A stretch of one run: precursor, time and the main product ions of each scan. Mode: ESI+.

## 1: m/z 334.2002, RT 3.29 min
334.202 999
316.121 39
288.121 29
316.158 25
302.106 24
274.109 22
288.084 14
306.135 11
260.130 11
246.113 10
228.101 10
317.114 9
302.146 9
270.113 9
256.098 8
232.098 8
274.076 8
317.151 8
216.103 7
260.094 7
290.141 7
288.161 6

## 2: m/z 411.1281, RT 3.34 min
394.148 999
380.132 802
362.124 620
352.139 539
334.129 534
348.144 519
316.118 510
366.114 443
394.185 424
334.093 417
348.102 414
320.112 408
376.137 396
394.112 392
366.158 381
349.127 380
338.120 379
306.099 302
380.098 288
352.102 280
377.124 279
367.148 274

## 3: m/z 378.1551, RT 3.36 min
347.126 999
361.141 974
333.145 507
319.130 491
378.157 452
361.179 371
347.162 350
305.114 298
301.119 268
329.113 223
343.126 177
315.130 167
347.086 156
362.119 151
334.132 146
287.099 136
361.100 129
319.091 129
333.105 116
315.091 112
319.167 110
351.159 107

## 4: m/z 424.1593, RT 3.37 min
393.126 999
407.142 982
365.135 706
347.123 615
379.151 564
375.120 540
351.156 491
393.174 393
407.184 388
361.138 369
351.117 367
389.130 309
333.107 293
319.128 238
305.110 226
375.158 219
365.174 217
329.111 208
333.143 207
301.110 205
348.111 190
343.121 180

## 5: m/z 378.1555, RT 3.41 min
361.139 999
347.123 950
319.128 523
378.155 476
333.143 423
361.177 352
347.160 327
305.113 264
329.112 231
301.114 228
343.125 194
362.123 186
333.103 184
351.156 166
334.125 163
361.097 154
315.126 151
273.107 143
287.098 134
337.139 129
335.159 129
259.095 123

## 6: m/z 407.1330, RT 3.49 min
407.136 999
389.133 250
375.116 237
361.136 179
347.121 160
375.152 151
389.175 150
329.109 106
343.120 83
357.105 75
333.141 74
347.160 61
361.176 59
333.106 56
301.108 55
345.142 51
357.144 49
315.128 48
371.123 48
379.144 47
319.126 44
255.101 43

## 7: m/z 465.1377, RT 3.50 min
465.136 999
447.181 210
447.125 183
433.125 140
433.169 133
405.122 130
387.157 98
419.138 90
373.140 89
405.171 89
415.155 84
359.118 82
387.108 80
403.142 79
391.150 73
377.131 62
401.134 61
391.113 59
415.112 52
429.166 50
355.122 47
421.196 45

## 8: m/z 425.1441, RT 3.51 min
425.146 999
393.125 452
407.141 376
365.133 276
379.148 272
347.122 235
351.155 233
375.117 195
351.118 189
407.183 172
361.138 168
389.129 163
393.175 161
319.128 122
333.103 117
329.099 114
303.131 97
347.159 97
375.157 91
363.148 87
333.142 87
379.190 84

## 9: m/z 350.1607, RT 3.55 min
319.128 999
333.143 729
291.132 528
305.147 293
306.131 255
277.117 248
319.092 229
301.117 194
305.110 189
291.096 182
333.106 175
334.127 168
273.116 158
274.106 131
287.128 124
333.183 117
231.100 114
319.165 110
245.113 104
307.165 104
217.122 99
323.125 98

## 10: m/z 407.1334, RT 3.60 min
407.136 999
389.131 233
375.116 219
389.172 183
375.156 171
347.123 167
361.138 122
329.109 92
347.161 90
333.146 84
357.107 74
343.119 67
315.128 63
361.177 62
371.115 57
333.106 56
301.111 55
357.146 49
345.138 45
329.149 45
390.158 44
287.088 43

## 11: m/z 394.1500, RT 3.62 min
363.119 999
377.133 809
363.152 769
335.122 758
377.174 669
349.137 558
317.108 453
345.107 420
335.159 332
321.107 331
331.124 318
321.144 290
345.145 267
303.129 229
303.095 214
359.156 206
359.118 193
307.125 187
271.097 176
243.100 168
318.097 168
317.147 166

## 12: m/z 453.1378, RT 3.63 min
453.133 999
435.180 197
421.169 193
375.116 172
435.126 171
421.114 151
393.128 141
407.143 114
389.133 113
403.153 112
375.156 110
393.174 96
329.100 95
357.097 87
403.111 87
391.140 85
343.124 82
361.098 81
347.122 81
361.140 77
417.165 74
379.113 68

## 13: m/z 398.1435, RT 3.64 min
366.114 999
380.129 968
320.115 894
338.125 774
348.110 702
398.145 669
352.141 653
380.175 597
334.131 567
292.117 465
366.157 419
306.099 381
362.120 335
302.105 286
278.100 278
348.146 264
324.109 260
320.151 247
363.109 242
338.161 241
335.115 241
316.119 238

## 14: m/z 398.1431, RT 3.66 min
366.120 999
380.135 760
320.114 664
338.126 593
398.142 550
348.110 492
366.155 433
352.140 425
380.172 408
334.131 319
292.119 293
306.098 293
324.105 290
335.113 263
302.104 219
334.094 215
306.135 199
362.125 198
362.159 190
324.145 177
348.145 164
338.161 161

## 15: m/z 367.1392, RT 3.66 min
335.124 999
349.139 767
307.129 552
321.143 325
335.160 268
317.111 250
349.177 249
293.114 235
289.112 191
350.124 169
303.122 162
322.129 153
331.124 135
275.095 134
243.100 129
261.108 128
285.111 114
290.103 105
215.105 102
246.112 96
271.096 92
304.118 91

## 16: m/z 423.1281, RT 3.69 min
423.123 999
391.151 304
405.167 245
363.157 145
391.111 142
405.115 119
363.116 119
349.139 113
373.140 112
377.171 107
345.140 102
377.133 100
345.106 99
331.124 91
317.107 80
373.100 77
387.156 72
359.116 67
379.133 63
406.150 58
299.092 55
378.159 53

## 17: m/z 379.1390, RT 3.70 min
347.124 999
361.139 786
319.129 650
333.144 466
347.162 434
361.177 386
301.115 289
305.113 253
329.113 183
315.124 180
273.114 180
343.121 166
334.127 152
337.137 141
362.125 141
255.101 134
351.158 131
287.098 130
305.149 129
319.166 107
259.101 106
329.151 106

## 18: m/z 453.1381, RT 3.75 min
453.132 999
435.180 191
421.167 159
375.113 159
435.124 150
421.113 143
393.123 131
379.151 122
375.156 120
407.138 119
347.115 101
403.150 95
361.138 90
357.099 82
403.109 78
389.128 73
376.140 72
407.180 66
361.098 64
358.127 59
393.164 56
335.122 53

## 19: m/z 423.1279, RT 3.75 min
423.124 999
391.151 298
405.168 237
373.140 157
349.139 138
363.158 136
405.116 135
391.111 123
363.117 121
345.143 112
345.106 107
377.128 98
377.173 97
359.118 93
331.126 78
317.107 70
373.100 66
299.090 58
360.143 57
379.141 54
359.158 52
387.156 51

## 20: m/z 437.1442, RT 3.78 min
437.145 999
405.125 210
377.134 168
419.136 162
359.121 135
405.174 127
419.190 123
387.118 117
391.147 97
373.137 89
331.124 78
345.144 66
363.156 64
363.115 62
377.172 61
387.157 56
401.132 48
359.160 46
375.150 46
341.107 45
222.076 42
313.111 42

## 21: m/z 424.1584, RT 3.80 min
393.126 999
407.142 710
365.134 658
375.117 561
393.174 541
347.121 498
379.148 493
351.120 394
361.136 352
407.190 350
329.102 340
351.154 325
375.156 256
333.145 248
319.126 235
333.106 231
347.158 202
363.144 197
327.238 192
389.130 185
343.122 185
301.107 184

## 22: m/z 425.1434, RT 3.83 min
425.144 999
393.127 351
407.139 234
365.135 225
393.175 184
347.122 160
407.192 157
351.157 150
375.119 139
379.151 134
375.160 126
351.119 125
361.137 121
319.128 103
333.108 96
329.106 94
365.172 93
301.108 93
389.130 83
389.174 82
363.149 74
333.146 67

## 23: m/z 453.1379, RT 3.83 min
435.332 999
453.132 879
322.248 328
421.166 145
403.152 126
435.127 107
209.165 100
375.115 92
393.124 91
340.257 91
435.183 90
379.152 82
421.112 79
389.132 78
409.146 67
403.110 63
347.115 62
329.103 56
407.139 55
361.099 54
391.138 52
393.165 46

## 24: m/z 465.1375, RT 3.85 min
465.132 999
433.164 167
447.178 144
447.124 110
387.159 78
415.153 77
405.123 69
387.110 67
419.135 67
405.171 66
391.153 63
401.128 62
433.121 62
373.137 52
403.141 51
421.151 47
359.122 46
341.105 46
369.138 40
391.111 39
429.163 38
271.096 38

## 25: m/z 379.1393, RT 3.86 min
347.125 999
361.140 784
319.129 720
333.144 557
347.162 511
361.179 427
301.116 331
305.113 278
315.124 242
329.113 239
351.159 213
273.115 196
343.122 185
319.166 173
287.131 157
287.098 155
227.107 152
259.099 146
334.129 142
255.103 140
245.082 137
305.149 133

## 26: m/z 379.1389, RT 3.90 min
347.123 999
361.137 700
319.127 631
347.161 454
333.141 423
361.179 323
301.111 292
273.109 262
329.111 253
305.113 237
315.125 210
305.148 178
319.164 173
343.120 171
334.129 164
255.100 160
287.098 135
259.096 128
213.090 126
231.101 125
351.157 123
245.117 121

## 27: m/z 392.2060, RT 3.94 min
392.210 999
374.197 71
374.161 55
374.122 52
332.116 51
360.105 47
360.146 45
346.128 42
346.205 32
314.102 29
346.167 28
286.110 25
332.154 23
328.188 22
318.137 20
316.157 20
300.125 18
332.188 17
314.146 17
356.119 16
342.138 15
356.152 15

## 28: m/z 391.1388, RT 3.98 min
391.143 999
359.124 171
373.136 169
331.128 135
359.162 105
345.142 102
149.023 98
373.178 95
313.112 83
327.126 68
317.113 67
317.148 59
285.115 57
331.165 50
341.110 50
299.131 48
299.095 46
363.152 42
285.074 42
271.094 39
331.088 37
303.128 35

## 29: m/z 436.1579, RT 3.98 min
405.122 999
419.133 833
405.172 810
436.154 782
377.132 759
419.190 699
359.117 667
363.153 569
387.114 550
391.143 492
345.106 384
345.139 369
331.123 368
377.172 364
387.157 349
363.114 335
373.132 314
341.102 307
313.110 290
401.122 279
341.139 243
376.140 242

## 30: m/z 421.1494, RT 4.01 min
421.153 999
389.133 188
403.145 182
361.137 145
375.153 121
343.124 107
347.120 85
389.171 81
371.120 80
403.195 74
329.105 60
357.135 58
315.124 56
297.109 46
377.120 42
301.105 41
333.140 41
361.094 40
329.142 37
375.110 37
315.087 36
325.109 36

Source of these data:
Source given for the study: environmental samples
Instrument: Q Exactive
Study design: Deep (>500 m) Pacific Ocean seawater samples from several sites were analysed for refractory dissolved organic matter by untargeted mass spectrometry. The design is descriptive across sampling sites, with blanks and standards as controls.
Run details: material: deep seawater dissolved organic matter; setting: Eastern Tropical North Pacific, deep water (>500 m)
Dataset: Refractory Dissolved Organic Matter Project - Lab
